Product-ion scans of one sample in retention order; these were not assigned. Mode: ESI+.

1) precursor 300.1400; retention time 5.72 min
strong (>30%): 240.0450 282.3250 283.2746
medium (5-30%): 106.0210 145.0515 165.2140 197.1077 204.2387 211.1681 212.2386 214.1519 215.9914 228.9027 231.8492 239.1216 254.2266 265.2766 267.9083 276.7393
weak (<5%): 154.1021 160.1170 264.1994

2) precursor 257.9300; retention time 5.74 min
strong (>30%): 198.1961 201.1461 239.2552 240.1608 241.1253
medium (5-30%): 76.0806 106.9625 117.0975 123.9517 131.0272 155.1014 158.0410 163.9467 173.1045 174.1861 181.0869 183.1448 194.1678 215.9530 223.2134 229.1536 230.1234

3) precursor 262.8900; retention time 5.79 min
strong (>30%): 132.1263 245.1475
medium (5-30%): 105.0251 121.0381 123.0423 165.0041 203.1968 222.0005 246.1382
weak (<5%): 108.9656 175.1461 202.1516 205.0386 244.0923

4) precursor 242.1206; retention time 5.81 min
strong (>30%): 182.0250 200.0305 224.1142 225.0827
medium (5-30%): 178.9133 196.2361
weak (<5%): 71.9431 110.0409 156.1250 158.0965 168.1541 169.1822 197.1919 207.2195

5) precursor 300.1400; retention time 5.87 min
strong (>30%): 282.1130 283.0815
medium (5-30%): 163.1391 176.1469 199.0810 233.0262
weak (<5%): 90.0343 131.0111 166.0723 186.2342 214.1502 243.0096 244.2153 254.9568 268.1588

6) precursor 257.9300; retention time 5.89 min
strong (>30%): 223.1691 240.1674 241.2613
medium (5-30%): 89.1094 110.9198 117.0767 121.1131 128.1456 130.9980 133.0136 141.1340 145.1293 145.9257 150.9492 160.8894 174.0488 199.0629 201.2193 216.8970 226.1735 238.2654 239.2544

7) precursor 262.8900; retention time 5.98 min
strong (>30%): 132.1028 245.2248
medium (5-30%): 164.9925 189.2063 193.1778 216.8130 221.1592 227.1022 244.1897
weak (<5%): 95.0445 109.0975 121.1125 133.1744 187.2327 203.0371 205.0169

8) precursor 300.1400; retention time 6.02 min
strong (>30%): 282.2453 283.2578
medium (5-30%): 106.0578 107.0996 133.1044 151.0042 193.2204 208.0260 215.9874 219.2551 226.1851 237.1719 240.8396 242.2682 264.2070 268.2153 271.2686 272.2890
weak (<5%): 82.0490 182.1180 199.1063 239.0162

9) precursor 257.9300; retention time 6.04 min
strong (>30%): 229.1390 240.2544 241.0998
medium (5-30%): 85.0994 123.0000 125.0996 135.1415 163.2122 165.1065 171.1069 179.1724 180.1657 181.1442 182.7786 190.7841 197.8899 198.9993 215.1160 223.0981 228.0558 230.2465 239.1749

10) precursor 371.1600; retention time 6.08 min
strong (>30%): 268.2112
medium (5-30%): 129.0107 259.0874 313.1894 353.2416 354.1899 355.0419 371.1581
weak (<5%): 89.1070 133.0884 147.0214 177.1369

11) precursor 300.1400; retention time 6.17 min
strong (>30%): 282.2933 283.1853
medium (5-30%): 139.9557 151.9211 157.1557 193.1127 196.0926 198.1629 226.0910 236.1747 237.1913 240.1229 240.9594 258.9561
weak (<5%): 139.0865 164.9236 239.1568 251.2575 254.2464 254.9117

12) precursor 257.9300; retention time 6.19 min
strong (>30%): 230.1444 239.1358 240.2420 241.1436
medium (5-30%): 84.0220 84.9897 90.1052 97.0036 99.0786 165.1184 167.1132 181.1561 183.1223 196.9304 201.2143 211.1097 212.2461 215.1169 216.1468 217.2432 226.2149 232.8716

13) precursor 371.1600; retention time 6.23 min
strong (>30%): 259.0921 268.1809
medium (5-30%): 128.9365 133.0244 147.0283 241.0396 311.0473 353.2177 354.3357 355.1130
weak (<5%): 177.0406 265.0021 271.0143 283.0348 313.0798 325.0511 327.2851 329.1264 352.3007 362.1396

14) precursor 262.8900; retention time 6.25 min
strong (>30%): 132.0538 245.1558
medium (5-30%): 95.1082 123.1563 125.1634 137.0544 149.1156 151.1008 165.0363 189.2023 193.0580 217.1975 218.1825 235.2090 244.2508
weak (<5%): 104.9602 107.1044 111.0567 119.1151 130.0195 167.0450 181.1810

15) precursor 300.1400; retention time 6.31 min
strong (>30%): 282.2011 283.2138
medium (5-30%): 99.0093 106.1449 126.1290 195.9290 199.1600 216.8757 223.0277 240.2049 257.9611 272.2129
weak (<5%): 124.0107 137.0013 243.1902 264.2877

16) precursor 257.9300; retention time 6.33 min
strong (>30%): 240.2537 241.1200
medium (5-30%): 103.1018 109.0778 111.0814 125.0123 125.9462 138.0536 144.0897 147.1105 179.1348 183.1035 187.0669 197.1846 198.1474 201.1236 211.1677 213.1312 215.1855 222.1152 223.0996 229.0982

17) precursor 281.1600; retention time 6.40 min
strong (>30%): 149.0236 150.0271 151.0284 265.0195
medium (5-30%): 95.0857 123.1163 263.2359

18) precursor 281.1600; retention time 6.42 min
strong (>30%): 206.0907 207.0883 263.1935
medium (5-30%): 149.0954 150.0875 151.1098 205.0549 239.2736 245.2209
weak (<5%): 111.0626 123.0504 147.0251 153.1408 169.1918 221.1595 223.0277 264.3114

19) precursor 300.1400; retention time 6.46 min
strong (>30%): 282.1533 283.0895
medium (5-30%): 168.0432 201.0801 236.1619 239.0027 240.1649 241.2237 244.0905 254.2477 255.3088 265.2098 268.2113 284.0222
weak (<5%): 165.9850 238.1804 247.1570 266.1790 267.1686

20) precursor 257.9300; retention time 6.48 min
strong (>30%): 240.1838 241.1478
medium (5-30%): 99.1196 107.0473 113.0530 129.1296 138.1593 146.8841 168.0092 172.1687 183.1594 184.0972 195.1186 198.2377 210.0912 212.2032 222.1404 239.2055
weak (<5%): 146.1479 169.0372 182.1204 211.0463

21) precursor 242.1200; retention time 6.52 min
strong (>30%): 182.1028 199.9983 224.1229 225.1685
medium (5-30%): 102.0895 109.9341 126.1148 143.8143 151.1343 156.1315 164.0020 166.1002 181.0981 183.1220 184.1777 195.0390 196.0614 200.8675 205.1495 206.2347 214.2197 223.0321

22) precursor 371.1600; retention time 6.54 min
strong (>30%): 259.1147 268.2299 353.1978 355.0208
medium (5-30%): 128.9902 133.1653 146.9928 177.0446 241.1488 282.9326 310.3518 311.3212 313.1945 327.1301 328.0500 329.2010 335.2551 354.2549 371.1590
weak (<5%): 209.1694 236.9416 326.3529

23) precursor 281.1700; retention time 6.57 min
strong (>30%): 206.0567 207.0189 263.1276
medium (5-30%): 149.0730 149.9731 150.9622 155.0110 179.1317 205.0697 245.2450 264.1725
weak (<5%): 111.0100 204.2513 235.2453

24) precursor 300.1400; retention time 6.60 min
strong (>30%): 282.2415 283.0934
medium (5-30%): 107.0917 123.0428 125.0943 126.0415 154.1091 156.0266 209.1043 214.8358 219.0681 240.2255 240.8499 255.1629 257.2535 258.0526 258.9013 264.0739
weak (<5%): 89.9613 178.1829 270.0996

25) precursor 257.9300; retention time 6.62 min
strong (>30%): 216.2468 240.2840 241.2664
medium (5-30%): 71.0924 81.0753 109.0443 116.0558 121.1060 122.0687 145.0165 151.1890 170.0888 184.1854 187.1420 199.2562 213.0241 230.1038
weak (<5%): 89.1263 181.9339 214.0539 222.2166 248.1992

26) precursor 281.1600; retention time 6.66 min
strong (>30%): 206.0453 207.0446 263.1587
medium (5-30%): 123.1650 148.9240 149.8804 150.9382 204.9738 245.1322
weak (<5%): 169.0948 193.0560 223.1278 235.2667 264.1936

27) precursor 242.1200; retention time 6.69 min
strong (>30%): 181.9449 199.8255 206.9143 224.2584 225.1635
medium (5-30%): 97.1097 98.0288 106.0226 130.1327 136.0245 139.1031 144.0907 160.1578 164.1673 183.1078 195.2457 196.2020 205.2162 212.1234 223.2304
weak (<5%): 79.9251 215.1793

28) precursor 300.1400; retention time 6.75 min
strong (>30%): 245.1472 282.2539 283.1583
medium (5-30%): 157.9006 200.0910 205.0695 215.2271 240.0735 256.0890 258.0147 265.1774 267.8947
weak (<5%): 137.1571 171.1064 187.0333

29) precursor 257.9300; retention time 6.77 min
strong (>30%): 197.1243 198.0649 239.1808 240.1847 241.1834
medium (5-30%): 92.9957 140.9733 149.1529 163.1255 165.1224 171.0573 183.1210 185.9961 209.1988 213.0954 214.1660 215.0527 216.1924 223.0862 229.2066 243.1229
weak (<5%): 118.0668

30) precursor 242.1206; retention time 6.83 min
strong (>30%): 201.0204 224.1840
medium (5-30%): 80.9443 100.0560 107.9119 122.9315 160.0150 178.1969 182.9603 184.1897 185.1046 200.0555 206.2433 207.1804 209.1055 223.1130
weak (<5%): 134.9759 214.2437

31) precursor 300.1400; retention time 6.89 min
strong (>30%): 282.2597 283.1504
medium (5-30%): 123.0665 123.9504 143.0047 238.0956 252.0900 254.2603 258.1770 259.2043 262.9326
weak (<5%): 93.1040 230.1903 264.2197

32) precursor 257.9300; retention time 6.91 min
strong (>30%): 240.2133 241.1253
medium (5-30%): 89.0507 102.0775 124.0122 131.1659 135.1305 140.0812 198.1661 199.1049 217.1306 221.1401 222.1588 230.2352 239.1625
weak (<5%): 81.0932 85.0789 111.0526 117.1124 176.0888 184.2318 213.2195

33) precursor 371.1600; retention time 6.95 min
strong (>30%): 128.9620 259.1520 268.2316 353.1748
medium (5-30%): 110.9643 123.1201 132.9228 147.0105 177.1959 241.1829 253.3127 283.2379 311.0534 312.9938 327.2934 329.1242 355.1815 362.2571
weak (<5%): 245.2449 252.0464 269.1097 297.2064

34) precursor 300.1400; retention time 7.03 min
strong (>30%): 282.2712 283.2606
medium (5-30%): 170.9645 172.0471 196.9499 218.9643 239.1355 242.2298 272.2101
weak (<5%): 82.9449 160.0221 254.2906

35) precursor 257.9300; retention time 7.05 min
strong (>30%): 240.2383 241.1707
medium (5-30%): 140.0968 156.0224 162.9964 168.0337 172.0516 174.1879 183.0212 184.0201 185.8460 188.9744 194.0080 197.1746 197.8876 201.1754 202.2040 212.7731 215.1685 216.9163 230.2088 239.2009

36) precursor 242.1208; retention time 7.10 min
strong (>30%): 182.2228 200.0128 224.1338 225.0906
medium (5-30%): 131.1692 147.8909 153.9325 155.1650 156.1248 165.0015 166.0010 196.1295 197.9368 206.1858 207.0551 212.2476
weak (<5%): 107.0763 126.0870 169.1121 172.8950 184.1325

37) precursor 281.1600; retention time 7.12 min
strong (>30%): 206.1455 207.0557 263.2011
medium (5-30%): 122.9986 148.9866 149.9584 151.0848 204.9757 235.2787 245.2891 264.2918
weak (<5%): 178.9953 221.2158 225.1242

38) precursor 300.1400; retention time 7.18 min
strong (>30%): 168.1168 199.0141 282.2350 283.2843
medium (5-30%): 200.0966 226.8286 245.1021 247.1862 268.2254
weak (<5%): 142.0813 150.8716 195.0929

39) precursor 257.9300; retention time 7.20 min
strong (>30%): 230.1325 241.2044
medium (5-30%): 81.0208 85.0947 91.0564 97.0892 103.1083 128.0555 129.1152 140.0062 141.1526 167.1108 180.9984 186.1087 187.0402 196.1566 199.0533 200.0385 220.0627 222.0720 223.1352 239.0606

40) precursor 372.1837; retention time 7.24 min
strong (>30%): 372.1847
weak (<5%): 177.1271 186.0582 330.8445

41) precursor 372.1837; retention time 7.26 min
strong (>30%): 269.3367 354.4060 355.2209 356.2222
medium (5-30%): 129.0380 207.1153 211.2503 221.0579 240.1187 242.0785 255.2609 260.2232 287.1975 288.1541 312.2492 313.2081 314.1633 316.2216 326.3998 330.2802 337.2809 357.1477

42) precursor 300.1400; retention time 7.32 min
strong (>30%): 282.2834 283.2039
medium (5-30%): 107.0698 240.8638 242.0829 254.0891 255.1231 264.1797 265.3238 285.0939
weak (<5%): 97.0078 151.1753 197.0716 199.1661 203.7876 268.1712 293.0831

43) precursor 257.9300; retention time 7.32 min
strong (>30%): 98.9753 257.9331
medium (5-30%): 186.0574 214.9544

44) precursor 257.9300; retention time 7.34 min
strong (>30%): 230.1956 239.2302 240.1912 241.0937
medium (5-30%): 62.0776 89.0791 90.0784 119.0884 134.1198 139.9514 141.9338 145.0811 156.9131 163.8440 184.0913 187.2154 188.0651 198.1330 213.1750 215.1003 216.8776 237.1023

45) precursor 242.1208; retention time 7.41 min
strong (>30%): 182.1823 196.1929 199.9799 224.2332 225.1741
medium (5-30%): 127.1659 128.0710 129.0142 133.1757 136.1009 144.1217 153.0891 178.2070 183.2098 184.1488 198.9335 200.8813 210.2187 211.1343 212.1969 214.1802 222.2544

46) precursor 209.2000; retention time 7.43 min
strong (>30%): 148.9803 166.9970 191.0065
medium (5-30%): 139.0908 182.2098
weak (<5%): 191.9055

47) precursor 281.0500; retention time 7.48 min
strong (>30%): 281.0514
weak (<5%): 95.0844 111.0427 119.8363 149.0236 149.8560 150.0273 151.0286 177.1318 237.1034 239.1394 265.0175

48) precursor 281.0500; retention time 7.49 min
strong (>30%): 205.9620 207.0273 263.2404
medium (5-30%): 149.1517 150.0316 151.0139 179.2155 181.1943 205.0762 221.2490 235.2793 239.2140 245.2062 264.1707
weak (<5%): 105.0509 111.0845 124.9980 139.1433 170.0643 223.1043 237.1835

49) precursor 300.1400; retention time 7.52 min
strong (>30%): 240.1920 241.2225 253.2437 281.3138 282.3044 283.2072 284.0578
medium (5-30%): 170.1606 214.0858 245.1824 254.2898 266.2216
weak (<5%): 255.2396 258.2562

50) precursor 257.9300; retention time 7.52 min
strong (>30%): 257.9332
medium (5-30%): 98.9753 186.0585 214.9539

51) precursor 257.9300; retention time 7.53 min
strong (>30%): 240.1911 241.1933
medium (5-30%): 108.1158 137.1390 174.1525 189.0179 198.1658 199.1793 200.0750 201.2394 213.0864 214.8528 216.1266 223.0815 239.1721
weak (<5%): 109.0856 111.0852 139.1535 161.1754 162.1982 172.8075 182.9327

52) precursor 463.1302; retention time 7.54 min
strong (>30%): 164.9209 343.1318
medium (5-30%): 109.1009 110.0588 128.9535 136.0294 136.9313 138.8217 142.9475 149.0119 183.8754 208.9986 266.9846 309.9900 322.8191 327.2082 405.3343 414.1695 421.7406 456.6702

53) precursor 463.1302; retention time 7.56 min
strong (>30%): 445.1976 446.1561
medium (5-30%): 343.0762 377.9401 379.0505 383.2022 389.2461 400.0773 402.7338 403.3836 404.9902 419.1467 421.0895 422.1411 427.3348 431.2498 444.2053 454.4428 455.2499
weak (<5%): 123.1659 239.1848 363.1770

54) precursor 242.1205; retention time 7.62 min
strong (>30%): 182.0614 199.8866 206.1268 224.1292 225.2107
medium (5-30%): 88.0919 97.9065 102.0915 111.0426 128.0733 130.1228 157.9056 178.1858 183.1944 184.2358 195.9926 198.2155 212.1838 215.1700
weak (<5%): 185.0621 193.1862 199.2563

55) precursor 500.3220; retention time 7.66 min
strong (>30%): 415.0972 482.2753 483.3347 491.3214
medium (5-30%): 161.1000 300.8499 329.1808 343.0592 357.2094 360.2126 370.2076 377.2124 378.9700 385.2600 416.0379 429.3543 440.1765 441.0381 442.1094 444.1560 455.1892 457.9880

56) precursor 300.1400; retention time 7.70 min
strong (>30%): 282.0153 283.1463
medium (5-30%): 108.1176 125.0166 151.0906 152.1552 180.1012 187.0983 195.1413 221.9194 241.0997 242.2635 244.0366 258.1981 265.1160 270.1671 284.0783
weak (<5%): 80.9009 214.7683 254.2050

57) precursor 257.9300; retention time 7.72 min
strong (>30%): 257.9332
medium (5-30%): 98.9753 186.0584 214.9543

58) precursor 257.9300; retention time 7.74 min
strong (>30%): 240.1828 241.1098
medium (5-30%): 71.0397 117.1318 124.0795 165.0243 173.1031 181.0921 183.0941 184.0319 196.2108 197.0460 198.1396 199.0035 213.1133 214.0492 215.2083 216.0909 225.0169 230.2807 234.1815 239.0755

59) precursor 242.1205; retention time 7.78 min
strong (>30%): 182.2020 184.1674 186.0255 197.1263 210.0612 224.1243 225.1487
medium (5-30%): 112.0772 134.1361 149.0986 152.0755 154.1006 157.0114 174.0360 179.1695 183.0574 195.1682 196.1201 201.2011 212.0059 219.2593 225.8415

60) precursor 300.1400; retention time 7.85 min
strong (>30%): 240.1143 282.3396 283.2595
medium (5-30%): 123.1505 130.0413 157.1562 212.1786 264.2681 268.1230
weak (<5%): 105.8478 170.1779 172.0583 174.0579 200.1736 240.7926

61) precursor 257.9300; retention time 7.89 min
strong (>30%): 215.0506 240.2252 241.1349
medium (5-30%): 100.1290 123.0975 128.9303 142.1570 144.0945 148.1021 161.1616 165.1681 173.1204 176.1923 181.0994 184.0997 201.2342 212.0875 213.1573 216.0924 223.1053 230.2863 239.1317

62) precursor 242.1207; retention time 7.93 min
strong (>30%): 183.1358 206.0551 224.1540 225.2058
medium (5-30%): 73.0619 84.1022 88.1244 90.0205 123.0651 127.0975 169.1779 171.0217 181.1414 182.1230 186.0386 196.1176 199.0156 199.8001 207.0929 207.9330 210.0954 214.1822

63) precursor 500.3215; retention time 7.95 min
strong (>30%): 415.0119 482.2016 483.2615
medium (5-30%): 155.0902 221.1127 301.0378 311.3501 343.0422 351.2745 365.0436 380.1919 381.9532 412.2821 414.1568 436.9554 439.8747 440.9323 442.1259 444.2701 455.2339 455.8859 465.2487

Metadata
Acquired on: LTQ Velos ETD
Sample: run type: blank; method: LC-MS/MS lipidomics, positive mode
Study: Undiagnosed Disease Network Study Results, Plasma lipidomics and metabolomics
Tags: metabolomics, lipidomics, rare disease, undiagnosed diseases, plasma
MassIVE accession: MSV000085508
